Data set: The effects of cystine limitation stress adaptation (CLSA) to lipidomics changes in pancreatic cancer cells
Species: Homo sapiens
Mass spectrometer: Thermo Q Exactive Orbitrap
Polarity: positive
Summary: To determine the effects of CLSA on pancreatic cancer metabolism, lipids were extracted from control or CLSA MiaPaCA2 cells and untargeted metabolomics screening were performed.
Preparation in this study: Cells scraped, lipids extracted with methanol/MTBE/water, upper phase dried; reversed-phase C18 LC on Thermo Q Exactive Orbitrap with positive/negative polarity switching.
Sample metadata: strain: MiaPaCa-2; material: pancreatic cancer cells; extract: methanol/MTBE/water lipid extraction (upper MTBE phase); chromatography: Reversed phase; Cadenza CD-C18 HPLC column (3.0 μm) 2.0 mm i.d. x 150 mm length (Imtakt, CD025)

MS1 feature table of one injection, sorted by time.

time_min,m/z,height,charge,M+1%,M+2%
28.33,1037.930,3.1e6,-,-,-
28.37,221.117,9.3e5,-,-,-
28.48,1264.175,5.5e6,-,-,-
28.48,1263.171,3.8e6,-,-,-
28.48,1290.190,1.5e6,-,-,-
28.50,980.864,5.1e6,-,-,-
28.55,858.791,5.3e6,-,-,-
28.63,942.847,4.7e6,-,-,-
28.63,981.867,2.4e6,-,-,-
28.63,937.843,2.0e6,-,-,-
28.63,1038.942,2.0e6,-,-,-
28.67,153.138,5.8e6,-,-,-
28.67,944.902,4.2e6,-,-,-
28.67,971.876,2.5e6,-,-,-
28.67,1013.931,2.4e6,-,-,-
28.71,144.175,5.5e6,-,-,-
28.71,996.933,4.4e6,-,-,-
28.71,1040.958,4.1e6,-,-,-
28.71,1008.894,2.9e6,-,-,-
28.75,849.810,2.8e6,-,-,-
28.75,874.823,1.6e6,-,-,-
28.75,251.185,8.2e5,-,-,-
28.82,964.870,1.3e6,-,-,-
28.87,724.697,5.6e6,1,62,-
28.87,970.877,2.8e6,-,-,-
28.91,932.900,4.9e6,1,69,-
28.91,905.874,2.2e6,-,-,-
28.96,1335.264,1.4e6,-,-,-
29.00,1307.234,5.1e6,1,116,86
29.00,712.696,3.4e6,-,-,-
29.00,1055.976,2.0e6,-,-,-
29.00,1324.266,1.6e6,-,-,-
29.04,1000.923,5.4e6,1,73,-
29.04,1068.989,4.5e6,1,85,-
29.04,966.885,2.9e6,1,57,-
29.04,537.524,2.2e6,-,-,-
29.04,972.933,2.0e6,-,-,-
29.04,919.889,1.7e6,-,-,-
29.08,1348.266,3.1e6,-,-,-
29.08,998.950,2.6e6,-,-,-
29.08,1015.945,2.6e6,-,-,-
29.08,740.728,1.9e6,-,-,-
29.08,902.855,1.4e6,1,76,-
29.08,1334.254,1.4e6,-,-,-
29.08,420.332,1.1e6,-,-,-
29.13,998.906,3.5e6,1,74,-
29.13,320.207,8.1e5,-,-,-
29.13,375.213,3.6e5,-,-,-
29.17,961.936,3.5e6,-,-,-
29.17,1036.924,3.0e6,1,99,-
29.17,1095.005,1.6e6,-,-,-
29.17,295.210,1.0e6,-,-,-
29.17,332.207,1.0e6,-,-,-
29.21,824.807,4.5e6,1,59,-
29.21,932.903,4.2e6,-,-,-
29.21,1000.964,3.5e6,1,61,-
29.21,942.885,2.8e6,1,81,-
29.21,1026.979,1.5e6,-,-,-
29.26,766.744,5.9e6,1,57,-
29.26,937.898,5.7e6,1,33,-
29.26,738.713,4.5e6,1,68,-
29.26,1083.006,2.8e6,1,72,-
29.26,968.900,2.5e6,-,-,-
29.26,1054.973,2.4e6,-,-,-
29.26,764.725,1.2e6,-,-,-
29.26,362.218,9.6e5,-,-,-
29.26,216.160,9.3e5,-,-,-
29.26,262.165,8.9e5,-,-,-
29.30,858.807,5.5e6,1,69,-
29.30,832.791,3.1e6,1,57,-
29.30,905.870,2.7e6,-,-,-
29.30,844.790,2.1e6,-,-,-
29.33,1349.282,3.5e6,1,104,45
29.33,994.916,2.2e6,1,84,-
29.33,801.731,1.3e6,-,-,-
29.33,1079.009,9.7e5,-,-,-
29.33,931.886,8.8e5,-,-,-
29.37,754.744,5.9e6,-,-,-
29.37,969.904,1.8e6,-,-,-
29.37,1064.956,1.4e6,1,62,-
29.37,188.128,8.4e5,-,-,-
29.37,930.886,7.8e5,-,-,-
29.37,450.270,3.3e5,-,-,-
29.41,740.728,3.1e6,1,68,-
29.41,1038.939,2.9e6,1,69,-
29.41,1364.300,2.4e6,-,-,-
29.41,712.696,2.2e6,-,-,-
29.41,1026.939,2.2e6,1,80,-
29.41,155.107,8.1e5,-,-,-
29.41,1123.035,7.3e5,1,106,-
29.45,710.681,4.7e6,-,-,-
29.45,183.102,3.4e5,-,-,-
29.49,970.916,2.6e6,1,86,-
29.49,1055.011,1.1e6,-,-,-
29.49,1020.931,6.3e5,-,-,-
29.54,1125.051,2.8e6,1,92,-
29.54,979.943,1.9e6,-,-,-
29.54,1111.035,1.6e6,1,78,-
29.54,242.284,8.3e5,-,-,-
29.58,852.838,2.0e6,1,62,-
29.58,996.933,2.0e6,1,94,-
29.58,322.186,7.2e5,-,-,-
29.61,834.807,4.6e6,1,66,29
29.61,932.902,3.1e6,1,57,-
29.61,820.790,1.8e6,1,64,-
29.61,792.760,1.4e6,-,-,-
29.61,806.776,1.4e6,-,-,-
29.61,1022.947,1.3e6,1,91,-
29.66,802.744,5.7e6,1,69,-
29.66,860.822,4.0e6,1,47,17
29.66,794.775,2.7e6,1,65,-
29.66,766.743,1.9e6,-,-,-
29.66,818.776,1.8e6,1,73,-
29.66,846.807,1.4e6,1,60,-
29.66,832.792,9.8e5,-,-,-
29.70,1028.955,4.7e6,1,93,-
29.70,1043.012,9.8e5,-,-,-
29.70,1066.968,5.9e5,-,-,-
29.74,936.933,5.3e6,1,59,-
29.74,1057.028,3.3e6,1,78,-
29.74,906.886,2.9e6,1,77,-
29.74,241.264,1.2e6,-,-,-
29.74,1083.040,6.0e5,-,-,-
29.78,764.728,3.7e6,1,56,-
29.78,1113.052,2.8e6,1,86,-
29.78,1068.986,1.2e6,1,78,-
29.78,998.945,1.2e6,1,70,-
29.78,493.409,5.5e5,-,-,-
29.82,1127.068,5.0e6,1,73,28
29.82,1006.969,4.9e6,1,81,45
29.82,738.713,4.5e6,1,54,-
29.82,790.744,1.6e6,1,61,-
29.82,248.149,7.2e5,-,-,-
29.86,1281.053,3.2e6,1,74,-
29.86,1024.963,1.4e6,1,63,-
29.86,1109.057,6.5e5,-,-,-
29.86,386.254,5.1e5,-,-,-
29.90,960.935,3.2e6,1,75,-
29.90,874.787,1.0e6,-,-,-
29.90,196.170,8.7e5,-,-,-
29.90,450.307,7.3e5,-,-,-
29.90,334.222,7.1e5,-,-,-
29.94,851.790,1.8e6,-,-,-
29.94,933.867,1.4e6,-,-,-
29.94,824.770,1.1e6,-,-,-
29.94,972.894,7.2e5,-,-,-
29.94,156.158,6.0e5,-,-,-
29.98,848.822,4.2e6,1,70,-
29.98,820.792,2.6e6,1,57,-
29.98,834.807,2.2e6,1,51,-
29.98,1141.083,5.8e5,-,-,-
29.98,436.342,5.2e5,-,-,-
30.01,950.909,1.7e6,1,74,-
30.01,935.921,1.6e6,-,-,-
30.01,221.223,5.8e5,-,-,-
30.01,1026.973,5.3e5,-,-,-
30.05,794.776,5.3e6,1,44,12
30.05,808.791,3.4e6,1,67,-
30.05,1030.969,2.9e6,1,77,-
30.05,804.760,2.4e6,1,70,-
30.05,1115.068,2.2e6,1,86,38
30.05,934.919,1.6e6,-,-,-
30.05,964.964,1.6e6,-,-,-
30.05,188.228,9.5e5,-,-,-
30.05,1018.001,8.0e5,-,-,-
30.05,208.170,6.4e5,-,-,-
30.05,304.176,5.9e5,-,-,-
30.08,894.885,3.2e6,1,62,23
30.08,978.980,3.2e6,1,80,24
30.08,1045.027,2.9e6,1,63,-
30.08,197.201,2.3e6,-,-,-
30.08,1000.963,1.4e6,1,71,-
30.08,946.879,1.3e6,-,-,-
30.08,902.817,1.3e6,-,-,-
30.08,892.832,1.1e6,1,55,-
30.08,1155.099,1.1e6,-,-,-
30.08,959.883,1.0e6,-,-,-
30.08,948.892,8.1e5,1,68,-
30.08,241.228,6.2e5,-,-,-
30.08,180.175,6.0e5,-,-,-
30.08,508.312,5.3e5,-,-,-
30.08,1086.061,5.2e5,-,-,-
30.08,195.158,4.5e5,-,-,-
30.08,140.143,4.5e5,-,-,-
30.08,183.149,4.2e5,-,-,-
30.12,1006.970,4.3e6,1,54,-
30.12,1071.003,2.6e6,1,61,-
30.12,1021.991,2.1e6,-,-,-
30.12,932.864,1.9e6,-,-,-
30.12,920.863,1.5e6,-,-,-
30.12,848.770,1.3e6,-,-,-
30.12,1156.104,1.3e6,-,-,-
30.12,420.259,9.0e5,-,-,-
30.12,919.852,8.5e5,-,-,-
30.12,400.270,7.8e5,-,-,-
30.12,900.802,6.1e5,-,-,-
30.12,760.585,5.9e5,-,-,-
30.12,200.201,5.4e5,-,-,-
30.12,152.144,5.2e5,-,-,-
30.12,891.820,5.2e5,-,-,-
